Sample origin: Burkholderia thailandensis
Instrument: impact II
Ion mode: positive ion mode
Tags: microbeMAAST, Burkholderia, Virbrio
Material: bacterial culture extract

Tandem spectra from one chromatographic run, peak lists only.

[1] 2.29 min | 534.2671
110.070	40;
116.070	66;
213.123	58;
249.098	95;
278.124	63;
291.145	1000;
292.148	197;
306.120	110;
534.264	163

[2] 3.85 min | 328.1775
70.064	158;
82.052	168;
86.096	99;
128.106	114;
132.080	128;
213.124	82;
218.129	100;
248.140	146;
300.181	122;
328.176	1000

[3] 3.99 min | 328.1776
70.065	106;
82.053	101;
86.096	61;
116.070	80;
128.107	107;
213.123	79;
218.130	89;
248.139	99;
300.184	111;
328.177	1000

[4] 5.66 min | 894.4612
213.123	5;
360.192	8;
466.242	9;
872.448	26;
872.953	25;
873.452	17;
885.459	9;
885.952	11;
894.462	1000

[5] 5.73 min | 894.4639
360.194	8;
466.240	13;
872.447	19;
872.950	19;
873.448	11;
873.955	6;
885.954	10;
894.461	1000

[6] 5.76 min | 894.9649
360.195	8;
466.243	13;
579.323	6;
872.449	33;
872.951	27;
873.452	17;
885.956	10;
886.455	7;
894.963	1000

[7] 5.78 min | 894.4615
466.241	15;
579.323	6;
872.450	29;
872.950	29;
873.453	15;
885.453	7;
885.951	11;
894.461	1000

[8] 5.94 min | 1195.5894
360.195	33;
632.275	35;
894.463	1000;
894.964	952;
895.466	480;
895.965	180;
896.469	66;
1195.593	734

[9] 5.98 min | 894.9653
466.242	17;
579.327	9;
872.448	31;
872.951	31;
873.452	17;
873.955	6;
885.457	7;
885.954	10;
886.453	7;
894.964	1000

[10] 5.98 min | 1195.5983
360.193	17;
602.266	16;
632.276	21;
894.462	1000;
894.964	988;
895.465	517;
895.967	171;
896.468	62;
896.972	22;
1195.593	787

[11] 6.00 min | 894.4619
466.241	19;
579.325	9;
872.450	29;
872.950	27;
873.450	15;
873.954	6;
885.458	6;
885.954	10;
886.453	7;
894.461	1000

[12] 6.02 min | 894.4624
466.240	18;
579.325	12;
872.450	43;
872.951	39;
873.453	23;
873.955	9;
885.456	9;
885.955	14;
886.456	9;
894.462	1000

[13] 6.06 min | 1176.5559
894.460	1000;
894.962	943;
895.463	509;
895.964	185;
896.466	52;
896.964	12;
1176.550	178

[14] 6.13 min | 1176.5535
894.464	1000;
894.964	953;
895.467	513;
895.966	180;
896.469	59;
896.968	16;
1176.554	186

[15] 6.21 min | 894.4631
466.241	17;
579.323	7;
872.449	28;
872.951	26;
873.452	15;
873.953	6;
885.455	7;
885.954	10;
886.458	7;
894.461	1000

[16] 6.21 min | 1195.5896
360.193	33;
602.264	55;
894.462	1000;
894.963	980;
895.464	567;
895.966	177;
896.465	47;
1195.591	884

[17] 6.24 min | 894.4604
245.126	5;
360.193	6;
466.239	12;
564.187	11;
602.264	6;
872.447	22;
872.951	18;
873.452	12;
894.461	1000

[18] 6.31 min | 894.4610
217.132	23;
245.127	18;
340.132	24;
360.192	39;
459.204	14;
602.263	58;
603.265	17;
872.447	29;
872.952	25;
894.460	1000

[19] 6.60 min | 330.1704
95.087	75;
114.127	75;
123.081	62;
162.055	68;
173.083	150;
186.092	80;
202.088	104;
314.176	81;
328.242	103;
330.171	1000

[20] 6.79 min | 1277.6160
967.996	933;
968.497	1000;
968.999	615;
969.501	218;
970.003	73;
1274.625	48;
1275.626	65;
1277.619	583

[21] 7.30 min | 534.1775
107.049	581;
116.071	339;
134.082	366;
162.113	286;
167.145	305;
213.125	307;
214.037	281;
352.117	303;
516.165	581;
534.178	1000

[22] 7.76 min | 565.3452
70.064	33;
110.071	24;
146.060	30;
202.086	41;
235.119	381;
236.122	33;
294.167	1000;
295.171	137

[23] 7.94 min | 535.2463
70.065	21;
212.061	111;
213.069	1000;
214.072	80;
235.120	37;
535.246	234

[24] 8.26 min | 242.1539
120.045	83;
159.069	436;
160.073	81;
172.075	83;
173.083	188;
184.076	149;
197.096	51;
198.094	108;
242.155	1000

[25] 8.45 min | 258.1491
130.065	43;
158.060	135;
159.068	155;
160.074	46;
172.076	72;
175.064	47;
184.077	148;
198.091	90;
258.149	1000

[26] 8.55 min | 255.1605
144.044	281;
158.060	999;
159.068	1000;
162.055	307;
172.076	321;
175.063	486;
184.076	952;
198.091	792

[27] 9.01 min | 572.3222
123.066	20;
184.075	41;
198.091	12;
261.099	13;
282.185	337;
283.189	66;
291.145	1000;
292.148	137;
293.151	11;
572.322	75

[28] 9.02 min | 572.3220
123.066	19;
184.075	41;
198.091	11;
261.098	11;
282.185	353;
283.189	66;
291.145	1000;
292.148	148;
572.322	73

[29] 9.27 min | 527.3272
173.084	12;
256.170	1000;
257.173	160;
258.176	11;
272.165	559;
273.168	92

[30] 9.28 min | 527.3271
173.084	13;
256.170	1000;
257.173	171;
258.177	10;
272.165	576;
273.168	96

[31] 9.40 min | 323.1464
194.063	151;
208.079	50;
213.082	62;
306.187	100;
323.147	1000

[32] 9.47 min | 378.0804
209.128	93;
261.060	109;
272.053	1000;
273.057	156;
292.203	82;
300.048	216;
317.051	287;
360.069	182;
376.259	443;
378.079	901

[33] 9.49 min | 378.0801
209.130	120;
261.061	104;
272.053	1000;
273.057	157;
292.202	103;
300.049	249;
317.051	323;
360.069	186;
376.260	617;
378.080	929

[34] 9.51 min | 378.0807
209.129	141;
272.054	1000;
273.058	169;
292.204	143;
300.049	269;
302.187	94;
317.053	284;
360.069	256;
376.261	828;
378.081	999

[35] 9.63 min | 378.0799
261.061	92;
272.052	1000;
273.055	208;
300.048	204;
301.051	58;
317.051	353;
318.053	71;
360.067	193;
376.259	177;
378.079	938

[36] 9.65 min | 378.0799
261.061	83;
272.052	1000;
273.055	172;
300.047	222;
301.050	50;
317.050	295;
318.052	76;
360.067	191;
376.260	127;
378.079	825

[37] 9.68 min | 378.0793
261.061	76;
272.053	1000;
273.056	184;
300.047	269;
301.052	50;
317.050	356;
318.054	67;
360.068	206;
376.259	103;
378.079	924

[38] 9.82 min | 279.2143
82.065	34;
110.060	1000;
111.063	82;
124.075	28;
149.024	41;
197.084	32;
279.216	159

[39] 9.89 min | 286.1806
105.034	136;
158.060	90;
159.068	117;
162.054	54;
172.076	52;
175.063	56;
184.075	127;
185.081	40;
198.092	90;
286.180	1000

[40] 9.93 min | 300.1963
173.084	96;
184.076	137;
188.071	94;
189.079	445;
197.084	304;
198.091	169;
211.099	109;
282.186	375;
298.181	171;
300.197	1000

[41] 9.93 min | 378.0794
138.066	49;
261.062	108;
272.054	1000;
273.056	171;
300.049	263;
317.051	293;
318.054	57;
360.070	201;
361.073	59;
378.080	833

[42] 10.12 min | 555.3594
270.185	1000;
271.188	178;
272.192	15;
286.180	652;
287.184	110

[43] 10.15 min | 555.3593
270.185	1000;
271.188	172;
272.191	11;
286.180	465;
287.183	85

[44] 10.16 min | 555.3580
270.185	1000;
271.188	162;
272.192	12;
286.180	445;
287.183	81

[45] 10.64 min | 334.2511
238.253	45;
250.251	62;
316.240	48;
334.250	1000

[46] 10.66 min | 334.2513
212.238	50;
250.252	72;
280.261	34;
334.250	1000

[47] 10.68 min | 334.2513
238.253	52;
250.252	114;
316.241	55;
334.250	1000

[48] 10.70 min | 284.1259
146.060	151;
158.060	197;
159.068	293;
172.075	163;
173.084	306;
175.063	524;
184.075	380;
198.091	355;
282.185	766;
284.125	1000

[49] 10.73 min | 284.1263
146.061	155;
159.068	193;
173.083	205;
174.055	189;
175.063	689;
184.076	403;
188.071	127;
198.092	150;
282.185	679;
284.126	1000

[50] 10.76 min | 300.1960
172.076	59;
173.082	85;
184.075	152;
186.091	48;
189.078	176;
198.091	70;
200.071	67;
212.106	99;
298.180	67;
300.195	1000

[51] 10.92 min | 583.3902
284.201	1000;
285.204	184;
286.208	14;
300.196	574;
301.199	109

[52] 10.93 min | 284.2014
144.081	105;
172.076	52;
173.084	449;
174.088	132;
184.076	135;
186.091	117;
187.098	46;
198.091	114;
200.107	46;
284.202	1000

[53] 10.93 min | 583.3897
284.201	1000;
285.205	209;
286.208	16;
300.196	637;
301.200	121

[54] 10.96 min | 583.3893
284.201	1000;
284.328	10;
285.204	261;
286.208	20;
300.196	705;
301.199	156;
302.202	11

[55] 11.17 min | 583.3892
284.201	1000;
285.204	186;
286.208	13;
300.196	551;
301.200	102

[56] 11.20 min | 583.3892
284.201	1000;
285.205	177;
286.208	11;
300.196	568;
301.199	110

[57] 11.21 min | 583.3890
284.201	1000;
285.205	187;
286.209	14;
300.196	561;
301.200	109

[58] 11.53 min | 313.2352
125.060	118;
223.169	47;
313.234	1000

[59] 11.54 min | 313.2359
97.064	51;
113.060	30;
125.059	187;
126.062	23;
223.169	87;
313.234	1000

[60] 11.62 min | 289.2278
145.084	16;
173.084	110;
174.087	151;
175.091	18;
186.091	29;
187.095	50;
188.102	14;
286.216	16;
287.220	1000;
289.227	12

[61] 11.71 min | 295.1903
159.068	971;
172.076	289;
173.083	1000;
184.075	275;
198.091	178;
295.190	541

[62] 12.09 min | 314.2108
130.066	145;
146.059	77;
158.060	60;
172.075	143;
173.083	170;
174.090	65;
176.070	74;
184.076	102;
198.092	119;
314.212	1000

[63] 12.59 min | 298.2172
91.054	293;
144.080	277;
172.077	403;
173.084	1000;
174.091	229;
176.070	301;
184.075	422;
189.079	311;
198.092	408;
298.216	891

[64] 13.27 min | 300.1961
144.082	72;
172.076	122;
173.084	252;
176.071	86;
184.077	78;
198.092	77;
212.108	53;
298.217	57;
300.196	1000

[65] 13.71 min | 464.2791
146.096	30;
160.076	24;
172.076	27;
173.083	41;
174.091	24;
176.071	28;
276.196	115;
300.196	1000;
301.200	191;
464.280	44

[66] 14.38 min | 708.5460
126.055	35;
162.076	166;
180.087	182;
222.098	76;
365.194	34;
365.267	1000;
366.271	231;
367.275	32;
690.530	40;
708.540	392

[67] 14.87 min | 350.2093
131.002	375;
313.274	215;
350.209	1000

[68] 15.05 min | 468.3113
172.076	52;
173.084	100;
174.090	35;
186.091	74;
198.091	32;
200.070	42;
228.102	48;
300.196	1000;
301.199	199;
468.311	445

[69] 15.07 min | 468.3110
172.076	51;
173.084	98;
174.091	35;
186.092	65;
198.092	38;
200.071	44;
228.103	38;
300.196	1000;
301.200	203;
468.311	471

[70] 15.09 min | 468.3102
172.076	63;
173.084	111;
174.091	37;
186.092	54;
198.092	35;
200.071	45;
228.102	38;
300.196	1000;
301.200	180;
468.311	353

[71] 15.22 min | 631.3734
94.065	18;
146.060	39;
170.060	12;
173.084	14;
284.202	23;
300.196	1000;
301.200	183;
302.204	13;
314.177	16;
631.373	163

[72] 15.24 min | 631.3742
94.065	14;
146.060	35;
173.084	13;
176.071	15;
284.201	20;
300.196	1000;
301.201	187;
302.203	14;
314.176	12;
631.374	167

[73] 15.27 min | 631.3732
94.065	14;
146.060	43;
176.071	11;
284.202	21;
300.196	1000;
301.200	189;
302.201	15;
314.179	12;
631.374	191

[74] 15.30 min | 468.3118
172.076	75;
173.084	111;
174.090	37;
186.091	71;
198.091	35;
200.071	70;
228.102	55;
300.196	1000;
301.200	215;
468.311	440

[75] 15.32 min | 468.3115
172.076	65;
173.084	131;
176.071	55;
186.093	57;
198.092	42;
200.070	58;
228.102	51;
300.196	1000;
301.200	215;
468.310	458

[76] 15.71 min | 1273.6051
581.242	134;
582.247	43;
637.305	1000;
638.309	329;
639.311	64;
1273.601	450

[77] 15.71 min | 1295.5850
637.304	65;
659.287	1000;
660.291	329;
661.294	63;
977.435	173;
977.937	174;
978.438	96;
1293.093	40;
1293.596	52;
1295.584	547

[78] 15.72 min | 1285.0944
637.305	1000;
638.310	331;
659.287	676;
660.290	236;
966.445	126;
966.948	156;
1273.604	476;
1274.605	359;
1275.609	146;
1285.098	219

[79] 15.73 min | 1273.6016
581.244	136;
582.247	38;
637.307	1000;
638.310	345;
639.314	69;
1273.606	422

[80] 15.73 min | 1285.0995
637.307	1000;
638.311	335;
659.288	729;
660.292	255;
966.447	130;
966.947	127;
1273.606	429;
1274.610	343;
1275.615	139;
1285.099	196

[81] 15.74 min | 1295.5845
637.309	75;
659.289	1000;
660.292	321;
661.295	62;
977.437	162;
977.938	156;
978.441	102;
978.945	45;
1293.599	64;
1295.587	602

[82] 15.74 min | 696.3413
147.117	61;
337.025	224;
393.087	309;
525.181	219;
581.245	402;
582.249	111;
637.306	1000;
638.309	321;
639.312	59;
659.287	201

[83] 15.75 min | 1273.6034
581.243	148;
582.247	43;
637.306	1000;
638.310	337;
639.313	64;
1273.602	356

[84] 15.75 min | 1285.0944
637.306	1000;
638.309	374;
659.287	800;
660.289	243;
966.443	147;
966.946	164;
1273.602	503;
1274.605	347;
1275.609	135;
1285.096	218

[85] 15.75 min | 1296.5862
637.304	44;
659.288	1000;
660.292	349;
661.295	64;
977.436	180;
977.938	172;
978.438	98;
978.938	41;
1293.604	31;
1296.589	524

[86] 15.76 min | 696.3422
147.117	75;
337.023	193;
393.087	313;
525.181	230;
581.243	458;
582.247	137;
637.305	1000;
638.309	336;
639.310	57;
659.286	278

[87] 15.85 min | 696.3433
337.023	192;
393.087	292;
525.179	205;
526.183	65;
581.242	402;
582.246	102;
637.303	1000;
638.307	356;
659.285	421;
660.287	67

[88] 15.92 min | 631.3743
94.065	81;
132.045	49;
146.060	252;
158.060	30;
176.071	32;
188.072	33;
284.201	168;
300.196	1000;
301.200	178;
631.374	561

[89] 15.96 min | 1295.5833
659.287	1000;
659.788	47;
660.291	301;
661.293	60;
977.439	171;
977.938	225;
978.439	119;
978.938	42;
1295.586	637

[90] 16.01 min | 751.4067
184.076	16;
300.196	1000;
301.201	190;
314.178	12;
381.299	19;
393.298	122;
394.303	28;
443.374	14;
613.364	35;
751.407	148

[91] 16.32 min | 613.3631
146.059	16;
170.060	34;
183.068	14;
184.075	22;
254.153	13;
300.195	1000;
301.199	185;
302.201	15;
314.175	39;
613.361	113

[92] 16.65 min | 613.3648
146.059	117;
170.060	90;
174.055	55;
184.075	47;
188.070	108;
216.065	208;
300.195	1000;
301.199	176;
314.174	70;
613.362	49

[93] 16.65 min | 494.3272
172.075	61;
173.083	168;
174.090	60;
176.071	50;
186.092	104;
200.070	59;
228.102	56;
300.195	1000;
301.198	137;
494.324	532

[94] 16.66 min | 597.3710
187.062	98;
188.066	37;
212.107	38;
256.168	95;
280.169	29;
298.180	52;
299.187	120;
300.195	1000;
301.198	176;
597.366	140

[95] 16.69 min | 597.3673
187.062	85;
188.068	25;
214.086	30;
256.170	76;
280.170	39;
298.180	47;
299.188	126;
300.195	1000;
301.199	175;
597.366	108

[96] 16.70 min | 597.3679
176.070	27;
187.063	104;
214.086	23;
256.170	102;
280.171	28;
298.181	36;
299.187	120;
300.195	1000;
301.199	189;
597.366	109

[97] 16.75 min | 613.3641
146.060	59;
170.060	43;
174.054	35;
188.071	56;
216.065	121;
300.196	1000;
301.199	136;
314.174	51;
597.367	53;
613.362	51

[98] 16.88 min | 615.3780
176.071	35;
187.063	48;
188.070	29;
216.066	32;
256.170	46;
299.188	59;
300.197	1000;
301.200	194;
597.369	103;
598.374	39

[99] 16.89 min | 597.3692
176.071	27;
187.063	113;
188.069	34;
256.169	97;
280.170	34;
298.181	43;
299.188	99;
300.196	1000;
301.200	165;
597.368	93

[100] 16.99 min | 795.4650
270.186	18;
300.196	1000;
301.200	191;
302.201	17;
312.195	19;
795.468	254
